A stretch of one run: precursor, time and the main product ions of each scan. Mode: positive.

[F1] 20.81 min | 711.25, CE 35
Strong (50-100%)	367.08
Medium (15-50%)	368.24
Weak (0-15%)	433.26 516.56

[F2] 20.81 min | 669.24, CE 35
Strong (50-100%)	571.46
Medium (15-50%)	206.20 324.71 547.96

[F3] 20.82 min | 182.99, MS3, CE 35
Strong (50-100%)	146.87 165.07
Medium (15-50%)	129.02
Weak (0-15%)	143.35

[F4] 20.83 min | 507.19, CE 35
Strong (50-100%)	165.04 183.23 344.95 452.71 498.97
Medium (15-50%)	342.99

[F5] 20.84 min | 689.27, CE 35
Strong (50-100%)	527.33 630.27
Medium (15-50%)	345.16 365.16 487.42 499.51 500.48 654.47 672.58
Weak (0-15%)	373.38 553.32 581.25 615.52

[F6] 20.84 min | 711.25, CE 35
Strong (50-100%)	638.82
Medium (15-50%)	366.76 578.27
Weak (0-15%)	368.05

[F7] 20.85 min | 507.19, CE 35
Strong (50-100%)	183.01 344.90
Medium (15-50%)	334.90 450.03 471.33 489.20 498.45
Weak (0-15%)	248.97 370.34 375.38 408.87 417.73 443.28 486.57

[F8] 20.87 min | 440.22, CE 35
Strong (50-100%)	215.03 348.28 380.27 422.40 423.25
Medium (15-50%)	190.98 232.17 305.39 320.20 341.17 365.33 381.28 383.44 398.37

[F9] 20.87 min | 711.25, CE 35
Strong (50-100%)	367.13 368.34
Medium (15-50%)	635.57
Weak (0-15%)	410.86 471.53 493.40 530.37 632.55 676.00 697.36

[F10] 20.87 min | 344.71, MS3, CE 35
Strong (50-100%)	207.01 326.29
Medium (15-50%)	327.11

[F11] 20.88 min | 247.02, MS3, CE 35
Strong (50-100%)	229.08
Medium (15-50%)	199.15 219.09 230.06
Weak (0-15%)	204.93

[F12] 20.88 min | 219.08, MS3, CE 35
Strong (50-100%)	171.03

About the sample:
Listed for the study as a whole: food metagenome, blank sample
Instrument: LTQ-FT (Thermo Fisher Scientific)
Sample: organism: food metagenome; food: Pork hum
Project: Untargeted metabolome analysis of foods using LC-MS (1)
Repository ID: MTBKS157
